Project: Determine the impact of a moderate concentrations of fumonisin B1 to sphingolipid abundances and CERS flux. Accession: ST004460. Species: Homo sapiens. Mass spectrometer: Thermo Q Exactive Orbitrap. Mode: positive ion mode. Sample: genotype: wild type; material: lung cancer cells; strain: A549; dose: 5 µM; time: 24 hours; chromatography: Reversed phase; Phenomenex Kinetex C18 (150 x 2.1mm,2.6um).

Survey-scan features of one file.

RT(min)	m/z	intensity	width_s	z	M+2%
12.11	813.609	5.0e6	5	1	-
12.11	1578.146	3.3e6	7	1	-
12.11	1528.129	2.6e6	5	1	-
12.12	1536.098	5.0e6	4	1	-
12.12	833.586	2.5e6	8	-	-
12.12	1520.098	2.3e6	5	1	-
12.12	1494.088	1.9e6	9	1	94
12.13	768.554	1.4e8	5	1	107
12.13	627.535	3.9e7	5	1	9
12.13	1538.107	1.3e7	4	1	77
12.13	790.535	5.1e6	6	1	-
12.13	793.544	1.9e6	5	-	-
12.14	718.575	3.7e7	6	1	-
12.16	738.544	9.6e6	6	1	19
12.16	792.540	4.0e6	5	-	-
12.16	676.528	2.1e6	5	1	28
12.17	537.535	7.6e6	5	1	8
12.17	824.617	4.4e6	10	1	-
12.17	758.606	2.2e6	10	1	-
12.18	494.566	1.8e6	5	1	-
12.18	720.590	6.3e7	6	1	11
12.18	742.573	3.0e6	6	1	-
12.19	836.617	5.2e7	7	1	15
12.19	858.598	2.7e6	5	1	-
12.20	794.570	1.1e7	5	1	-
12.20	738.624	1.0e7	5	1	13
12.20	796.580	7.5e6	6	1	7
12.20	782.606	2.0e6	7	1	14
12.21	774.601	1.0e8	7	1	13
12.21	779.632	1.0e8	6	1	11
12.22	591.535	2.6e6	5	1	-
12.23	726.544	1.7e7	5	1	18
12.23	737.586	1.6e7	5	1	11
12.23	732.554	1.1e7	6	1	26
12.23	778.626	4.0e6	5	-	-
12.23	596.566	3.2e6	5	1	10
12.23	777.610	2.2e6	7	-	-
12.24	744.591	7.8e7	6	1	-
12.24	809.653	2.1e6	8	1	79
12.25	829.648	3.4e7	5	1	12
12.25	766.573	4.1e6	7	1	-
12.25	851.630	1.9e6	6	1	-
12.26	702.544	8.2e7	5	1	16
12.26	561.524	6.1e6	5	1	7
12.26	575.541	5.0e6	4	1	-
12.26	1404.081	3.0e6	4	1	57
12.27	860.296	4.7e7	4	1	5
12.27	877.322	2.4e7	4	1	6
12.27	540.504	7.1e6	4	1	8
12.27	882.278	3.8e6	4	1	-
12.27	1448.142	2.5e6	4	1	54
12.27	580.496	1.9e6	4	1	-
12.30	746.606	2.2e8	6	1	12
12.30	768.588	1.5e7	5	1	-
12.30	862.632	1.5e7	7	1	18
12.30	764.640	1.2e7	5	1	13
12.30	699.678	2.4e6	15	1	16
12.30	1492.204	2.0e6	4	1	37
12.30	732.591	1.9e6	6	1	-
12.31	800.617	3.4e7	7	1	13
12.31	758.570	6.5e6	7	1	-
12.31	822.598	2.4e6	6	1	-
12.31	812.617	7.4e7	12	1	14
12.31	684.203	1.6e7	4	1	37
12.31	704.560	2.2e6	4	-	-
12.32	818.606	4.2e6	6	1	-
12.34	776.559	2.7e7	5	1	24
12.34	770.606	1.9e7	9	1	-
12.34	759.638	8.0e6	6	1	49
12.35	798.541	2.2e6	4	1	-
12.36	728.559	2.2e7	7	1	19
12.36	874.311	9.7e6	5	1	7
12.36	720.555	4.3e6	5	1	46
12.36	734.606	2.0e6	13	1	-
12.37	495.266	5.9e6	5	1	-
12.37	891.338	2.9e6	5	1	-
12.38	663.454	4.3e8	5	1	11
12.38	762.601	1.7e8	6	1	12
12.38	680.480	7.3e7	5	1	11
12.38	1342.928	6.2e7	4	1	46
12.38	685.436	1.1e7	5	1	11
12.38	784.583	9.7e6	6	1	-
12.38	723.512	4.8e6	5	1	12
12.38	1347.883	2.6e6	5	1	50
12.38	2005.377	2.6e6	3	1	102
12.38	721.507	2.2e6	6	1	-
12.38	740.559	1.8e6	6	1	-
12.38	607.391	3.3e7	5	1	11
12.38	794.606	2.0e7	6	1	-
12.38	551.329	9.8e6	5	1	-
12.38	1425.049	2.9e6	5	1	45
12.38	439.203	2.1e6	5	1	-
12.39	888.648	5.6e6	6	1	20
12.39	820.622	5.3e6	10	1	-
12.39	1514.153	4.2e6	4	1	61
12.40	794.710	2.6e7	5	1	13
12.40	611.540	7.9e6	5	1	8
12.40	1504.112	6.8e6	4	1	73
12.41	752.560	1.4e8	5	1	25
12.41	772.622	3.7e7	6	1	13
12.41	785.654	1.5e7	8	1	38
12.41	774.541	9.0e6	5	1	-
12.42	523.472	1.8e6	4	1	-
12.43	838.632	2.0e7	10	1	16
12.43	581.600	1.1e7	4	1	7
12.44	599.611	5.7e6	4	1	8
12.45	629.551	3.5e6	5	1	13
12.45	788.335	3.2e6	5	1	-
12.45	1498.120	3.1e6	5	1	91
12.45	796.621	2.0e7	6	1	15
12.45	770.571	1.3e7	5	1	74
12.45	1540.169	3.9e6	5	1	78
12.48	788.617	5.6e8	6	1	14
12.48	605.551	3.0e7	6	1	9
12.48	1576.227	1.7e7	5	1	49
12.48	1534.179	1.1e7	5	1	90
12.48	1492.132	5.3e6	4	1	-
12.48	1516.125	1.9e6	5	1	98
12.49	746.570	1.1e8	5	1	53
12.49	778.576	8.7e6	6	1	29
12.49	756.582	2.6e6	5	1	-
12.50	769.556	3.6e6	8	1	23
12.50	826.632	2.6e6	14	1	19
12.51	810.599	2.8e7	9	1	-
12.51	826.573	2.6e6	7	1	12
12.52	796.585	5.2e6	6	1	58
12.52	716.559	2.9e6	6	1	-
12.52	758.606	2.6e6	12	1	-
12.54	776.618	4.5e6	6	1	16
12.55	811.669	3.1e7	7	1	52
12.55	742.650	1.9e6	17	1	17
12.56	822.638	4.2e6	6	1	-
12.56	549.488	3.0e6	7	1	9
12.56	833.651	2.7e6	7	1	51
12.56	1276.355	2.3e6	9	1	-
12.56	584.525	2.1e6	7	1	-
12.57	772.586	1.4e7	6	1	-
12.57	631.566	2.4e6	7	1	12
12.58	814.633	9.6e7	8	1	14
12.58	760.622	4.5e6	7	1	11
12.59	836.615	9.8e6	7	1	-
12.60	848.771	8.5e6	32	1	-
12.61	922.787	1.6e7	16	1	21
12.61	864.649	7.6e6	14	1	15
12.61	960.290	2.3e6	5	1	9
12.63	754.575	1.4e7	6	1	21
12.63	803.665	4.9e6	6	1	83
12.63	773.654	3.0e6	6	1	26
12.65	814.676	2.7e6	3	-	-
12.68	799.670	1.2e7	7	1	55
12.68	782.652	2.1e6	5	1	74
12.69	704.560	3.4e6	5	1	26
12.69	831.687	3.3e6	11	1	-
12.71	798.638	3.7e6	7	1	-
12.75	890.665	4.0e6	10	1	20
12.77	565.567	1.7e7	5	1	8
12.77	748.622	1.4e7	6	1	11
12.77	802.633	8.6e6	8	1	14
12.77	587.549	2.5e6	5	1	-
12.77	770.605	1.8e6	6	1	-
12.78	829.680	5.3e6	12	1	-
12.79	758.223	1.5e7	5	1	54
12.79	840.649	9.9e6	13	1	14
12.79	522.598	2.2e6	5	1	8
12.79	589.556	1.8e6	6	1	8
12.80	730.576	2.7e7	5	1	18
12.82	772.623	1.5e7	7	1	-
12.82	780.591	6.9e6	6	1	25
12.82	794.605	2.0e6	7	1	-
12.83	603.573	1.4e7	5	1	9
12.83	332.321	3.1e6	5	1	-
12.84	568.535	1.6e7	5	1	8
12.84	608.528	7.4e6	5	1	-
12.84	316.290	1.9e6	4	1	-
12.86	828.649	3.1e6	8	1	16
12.88	798.602	2.8e6	5	1	63
12.89	774.638	2.3e7	6	1	12
12.91	809.652	6.8e6	5	1	90
12.91	812.690	2.2e6	5	-	-
12.91	817.680	2.0e6	5	1	102
12.92	787.670	5.2e7	6	1	96
12.93	866.664	6.3e6	8	1	-
12.93	756.591	1.9e6	12	1	-
12.95	790.633	7.8e6	6	1	13
12.97	813.686	1.7e8	6	1	100
12.97	822.741	3.4e7	6	1	15
12.97	835.667	2.0e7	8	1	97
12.97	844.723	3.8e6	7	1	13
12.97	1628.370	1.8e6	4	1	72
12.98	848.653	2.0e6	9	1	-
13.00	627.642	1.3e7	5	1	9
13.01	609.631	2.2e7	5	1	9
13.01	649.624	5.3e6	5	1	10
13.03	551.504	6.8e6	5	1	8
13.03	586.541	4.5e6	5	1	10
13.04	591.496	2.1e6	5	1	7
13.05	774.602	4.2e6	6	1	43
13.07	824.653	2.4e6	7	1	18
13.09	816.649	2.1e7	8	1	13
13.09	838.631	2.9e6	7	1	-
13.14	839.701	2.8e6	7	1	102
13.14	800.618	1.9e6	9	1	-
13.16	612.557	9.4e6	6	1	8
13.17	577.520	1.1e7	6	1	7
13.17	617.512	6.1e6	6	1	7
13.18	791.693	5.5e6	6	1	9
13.18	790.690	2.4e6	7	-	-
13.20	842.665	1.1e7	8	1	15
13.22	782.607	2.4e6	6	1	20
13.24	817.708	1.3e7	7	1	11
13.25	898.787	5.6e6	23	1	-
13.25	823.667	2.0e6	6	1	84
13.26	801.686	1.2e7	7	1	98
13.27	655.604	1.8e7	5	1	9
13.27	831.698	1.5e7	6	1	75
13.27	660.559	7.7e6	5	1	-
13.28	828.694	1.3e7	5	1	107
13.28	810.683	8.9e6	5	1	98
13.28	638.576	8.2e6	6	1	8
13.28	850.674	6.3e6	7	1	93
13.28	620.567	5.4e6	5	1	9
13.28	648.630	3.0e6	5	1	87
13.30	827.701	3.6e6	7	-	-
13.32	832.242	9.7e6	5	1	62
13.33	603.535	2.9e6	8	1	-
13.35	892.681	2.2e6	8	1	-
13.40	868.680	3.9e6	13	1	16
13.41	948.803	9.7e6	24	1	-
13.41	758.607	2.5e6	7	1	16
13.46	593.599	1.1e7	5	1	8
13.47	950.809	2.2e6	26	-	-
13.47	647.574	1.9e6	16	1	11
13.48	836.687	3.1e6	5	-	-
13.48	814.705	4.8e6	5	-	-
13.48	796.694	2.1e6	5	1	11
13.49	812.699	3.5e6	5	1	-
13.50	834.680	2.2e6	6	-	-
13.51	631.604	2.1e7	5	1	9
13.51	596.567	2.0e7	5	1	8
13.51	636.559	1.2e7	5	1	7
13.51	344.321	4.0e6	5	1	-
13.51	332.321	3.9e6	5	1	-
13.51	642.619	2.4e6	16	-	-
13.52	664.593	4.4e6	5	1	11
13.53	681.619	9.0e6	5	1	11
13.53	369.352	5.4e6	18	1	5
13.53	686.575	4.1e6	5	1	12
13.53	568.535	2.4e6	16	1	-
13.54	841.802	2.7e7	15	1	16
13.54	508.546	2.8e6	5	1	-
13.55	894.695	1.8e6	10	1	-
13.56	846.757	3.0e6	16	1	-
13.57	802.670	2.8e6	7	1	14
13.58	837.683	1.3e7	7	1	-
13.58	725.694	2.1e6	17	-	-
13.59	817.707	9.5e7	7	1	11
13.59	815.701	8.1e7	7	1	-
13.59	839.689	1.6e7	7	1	11
13.63	785.740	2.7e7	12	1	14
13.63	790.695	3.4e6	12	1	15
13.63	540.504	3.2e6	12	1	9
13.66	843.723	7.6e6	8	1	13
13.66	841.716	6.7e6	7	1	-
13.68	637.663	3.7e7	6	1	10
13.68	655.673	2.4e7	5	1	10
13.68	677.655	1.2e7	5	1	9
13.68	636.657	2.8e6	5	-	-
13.71	632.626	5.4e6	5	1	9
13.71	650.636	3.6e6	5	1	11
13.71	630.619	3.4e6	5	1	-
13.71	648.630	2.5e6	5	1	-
13.72	672.618	2.0e6	5	1	-
13.74	579.536	6.0e6	5	1	8
13.74	614.573	4.2e6	5	1	8
13.74	376.396	2.9e6	12	-	-
13.74	619.528	2.8e6	5	1	10
13.77	874.787	6.5e6	48	1	-
13.77	844.680	5.8e6	11	1	12
13.77	852.803	4.8e6	18	1	16
13.85	906.261	5.7e6	5	1	72
13.89	870.696	8.2e6	10	1	15
13.89	640.589	3.4e6	7	1	9
13.90	605.551	3.1e6	6	1	8
13.90	645.544	2.2e6	6	1	9
13.92	819.724	3.2e6	8	1	10
13.97	650.637	4.0e6	6	1	5
13.98	648.630	2.3e6	5	1	-
14.01	831.724	2.2e6	8	1	12
14.02	829.717	1.8e6	9	1	-
14.03	896.712	2.0e6	16	-	-
14.05	924.803	9.8e6	25	1	22
14.10	920.713	2.1e6	8	1	19
14.16	680.634	2.1e6	15	1	-
14.17	675.679	2.9e6	16	1	12
14.22	376.396	3.7e6	17	-	-
14.32	369.352	1.1e7	19	1	-
14.32	668.635	8.5e6	19	-	-
14.32	673.590	5.9e6	19	-	-
14.35	669.638	4.3e6	19	1	3
14.35	674.593	2.8e6	19	1	-
14.35	536.577	2.3e6	5	1	7
14.42	1351.375	2.2e6	10	1	78
14.44	634.641	1.3e7	6	1	8
14.44	652.652	8.3e6	6	1	10
14.44	632.635	6.3e6	6	-	-
14.44	674.633	5.5e6	6	1	8
14.44	650.645	4.3e6	5	1	-
14.44	633.638	4.2e6	6	-	-
14.44	672.627	2.5e6	6	1	-
14.44	845.739	2.1e6	9	1	-
14.45	1390.977	2.0e6	8	1	44
14.45	843.732	1.8e6	9	1	-
14.46	980.279	3.3e6	6	1	79
14.56	862.787	2.1e6	30	1	19
14.58	565.604	4.4e6	6	1	7
14.63	873.715	2.6e6	16	-	-
14.65	872.711	4.3e6	16	-	-
14.65	1416.993	2.8e6	8	1	37
14.71	867.818	2.0e7	16	1	19
14.71	872.773	3.0e6	15	1	-
14.73	647.459	4.3e6	6	1	9
14.76	898.727	4.6e6	11	1	17
14.86	880.719	4.7e6	11	-	-
14.89	881.722	3.3e6	10	1	7
14.90	1443.008	2.0e6	8	1	-
14.91	878.818	9.4e6	29	-	-
14.91	880.824	1.8e6	27	1	-
14.94	879.821	6.1e6	29	-	-
15.00	824.771	8.0e6	16	1	15
15.01	794.724	2.5e6	15	1	15
15.03	868.740	3.6e6	11	1	17
15.19	1419.009	6.0e6	10	1	38
15.19	1055.299	2.4e6	6	1	52
15.19	1054.299	2.3e6	6	-	-
15.20	1423.964	2.9e6	10	1	-
15.20	900.802	2.7e6	116	-	-
15.24	893.834	1.7e7	16	1	19
15.24	898.789	2.2e6	15	-	-
15.45	1445.024	6.2e6	10	1	40
15.45	1449.979	2.6e6	10	1	42
15.50	947.881	2.5e6	21	1	22
15.51	951.822	4.0e6	26	1	-
15.55	894.756	8.6e6	14	1	21
15.55	950.818	5.9e6	27	-	-
15.55	968.771	3.6e6	11	1	24
15.60	906.846	1.9e6	66	-	-
15.70	1471.040	2.3e6	12	-	-
15.73	900.743	2.8e6	13	1	18
15.73	1472.043	2.0e6	12	1	18
15.81	855.742	3.7e6	21	1	17
15.81	820.740	2.9e6	32	-	-
15.82	850.787	2.5e7	21	1	18
15.90	924.802	6.4e6	17	1	-
15.90	1421.024	2.4e6	9	1	40
16.04	870.755	2.3e6	16	-	-
16.05	1129.318	2.0e6	7	1	59
16.07	904.834	5.9e6	42	1	-
16.07	994.787	4.0e6	12	1	26
16.11	920.771	5.8e6	32	1	21
16.14	1447.039	4.9e6	13	1	45
16.16	1451.994	2.4e6	13	1	42
16.18	714.619	1.5e7	11	1	13
16.18	369.352	7.3e6	12	1	4
16.18	719.574	4.6e6	12	1	13
16.30	813.771	3.5e7	12	1	15
16.30	818.726	5.2e6	12	1	-
16.30	540.504	3.5e6	12	1	8
16.33	976.834	2.8e6	34	-	-
16.36	846.755	2.3e6	47	1	18
16.36	977.837	1.8e6	34	1	-
16.43	1473.055	2.5e6	13	1	44
16.49	919.849	1.1e7	16	1	19
16.49	770.681	1.8e6	16	1	21
16.51	971.790	3.2e6	14	1	9
16.55	970.787	4.5e6	14	-	-
16.58	376.396	4.1e6	12	1	4
16.58	652.602	2.2e6	13	1	-
16.59	896.771	4.1e6	17	1	-
16.59	647.647	2.7e6	12	1	12
16.72	876.802	2.5e7	31	1	-
16.72	926.818	4.8e6	29	1	20
16.72	645.559	2.2e6	14	1	11
16.74	881.757	3.3e6	30	1	-
16.74	640.603	2.4e6	14	1	-
16.77	950.818	8.4e6	21	-	-
16.77	369.352	6.0e6	20	1	4
16.77	878.809	4.7e6	30	-	-
16.77	1423.040	2.3e6	8	1	42
16.80	951.821	5.4e6	20	-	-
16.88	690.619	3.9e6	13	1	-
16.89	695.574	1.9e6	12	-	-
16.94	946.787	2.0e6	40	1	-
17.10	996.803	2.9e6	14	-	-
17.13	997.807	2.1e6	14	-	-
17.29	796.740	3.8e6	14	-	-
17.31	797.743	2.0e6	14	1	6
17.49	902.819	4.6e6	24	1	20
17.50	922.787	1.9e6	39	-	-
17.51	716.635	3.2e6	15	-	-
17.52	731.693	8.4e6	9	1	12
